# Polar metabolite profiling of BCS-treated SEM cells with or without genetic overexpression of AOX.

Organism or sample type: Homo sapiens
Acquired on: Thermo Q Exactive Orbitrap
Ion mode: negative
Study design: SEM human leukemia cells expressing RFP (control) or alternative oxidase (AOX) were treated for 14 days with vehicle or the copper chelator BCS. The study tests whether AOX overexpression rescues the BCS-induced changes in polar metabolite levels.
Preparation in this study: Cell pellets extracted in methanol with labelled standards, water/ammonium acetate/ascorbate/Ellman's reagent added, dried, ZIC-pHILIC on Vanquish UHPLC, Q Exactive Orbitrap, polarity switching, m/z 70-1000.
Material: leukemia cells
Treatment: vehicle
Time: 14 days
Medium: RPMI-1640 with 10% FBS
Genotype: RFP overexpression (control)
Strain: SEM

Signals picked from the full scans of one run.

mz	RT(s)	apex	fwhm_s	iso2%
166.054	17	4.6e5	37	-
75.009	27	1.2e6	28	-
272.883	41	1.3e5	73	-
116.928	43	2.7e5	79	-
166.054	52	4.9e5	9	-
194.906	54	3.9e5	80	-
166.054	65	5.0e5	15	-
166.054	91	4.7e5	14	-
865.509	101	3.3e5	8	-
867.522	101	2.3e5	6	-
821.536	101	1.6e5	8	-
869.536	101	1.0e5	6	-
534.302	102	2.1e5	7	-
647.249	102	9.8e4	6	-
484.305	102	9.1e5	6	4
747.520	102	8.4e5	7	-
819.522	102	2.4e5	8	-
465.304	102	1.8e5	6	-
866.512	102	1.8e5	8	-
773.538	102	1.5e5	8	-
868.527	102	1.1e5	6	-
619.218	102	9.9e4	6	-
456.274	103	1.3e5	6	-
883.540	104	1.2e6	7	-
836.551	104	9.1e5	7	-
834.532	104	8.2e5	6	-
810.533	104	6.9e5	7	-
838.566	104	6.6e5	7	19
812.548	104	4.7e5	7	-
98.398	104	3.0e5	6	-
857.525	104	2.6e5	6	-
911.569	104	2.6e5	6	-
913.584	104	2.5e5	6	-
87.619	104	2.0e5	6	-
98.396	104	1.1e5	4	-
392.761	105	8.6e4	3	-
786.533	105	8.1e5	7	-
760.518	105	7.2e5	7	-
861.556	105	6.5e5	7	-
863.571	105	5.3e5	9	-
765.532	105	5.0e5	7	-
626.273	105	4.9e5	6	-
393.769	105	3.4e5	4	-
776.561	105	2.6e5	7	-
282.280	105	2.5e5	5	-
749.537	105	2.4e5	6	-
473.282	105	2.0e5	7	-
912.574	105	1.9e5	6	-
889.579	105	1.8e5	6	-
98.509	105	1.7e5	6	-
909.554	105	1.7e5	6	-
814.562	105	1.6e5	6	-
280.983	105	1.1e5	4	-
284.259	106	1.1e6	7	-
269.248	106	3.6e5	10	-
438.991	106	3.4e5	5	-
328.286	106	2.4e5	5	-
735.175	107	1.2e6	9	-
312.291	107	1.2e6	6	-
750.550	107	1.0e6	13	-
183.011	107	8.2e5	10	-
764.529	107	8.1e5	9	-
749.194	107	7.9e5	7	-
265.148	107	7.0e5	6	-
281.248	107	6.6e5	10	-
722.515	107	5.9e5	12	-
742.542	107	5.9e5	18	-
748.531	107	5.5e5	9	-
323.168	107	5.0e5	7	-
309.153	107	4.9e5	9	-
722.162	107	4.5e5	7	-
394.006	107	2.5e5	6	-
738.510	107	1.4e5	6	-
325.151	108	1.9e5	6	-
536.503	108	1.8e5	3	-
721.159	108	1.0e6	9	-
313.175	108	7.5e5	7	-
751.553	108	5.0e5	13	-
314.168	108	4.0e5	6	-
485.991	108	3.5e5	11	-
299.158	108	3.4e5	7	-
341.179	108	3.0e5	5	-
327.163	108	2.7e5	7	-
716.526	108	2.4e5	6	-
778.578	108	2.3e5	6	-
313.294	108	2.1e5	7	-
248.080	108	1.9e5	3	-
106.995	108	1.7e5	9	-
365.991	109	7.4e5	9	-
366.982	109	6.4e5	8	-
289.023	109	3.2e5	10	-
224.002	110	1.5e6	7	-
348.037	110	1.3e6	7	-
244.008	110	1.1e6	9	-
447.135	110	1.0e6	8	-
151.981	110	8.4e5	10	-
422.768	110	6.8e5	7	-
426.987	110	6.8e5	7	-
123.999	110	6.8e5	9	-
257.989	110	6.6e5	8	-
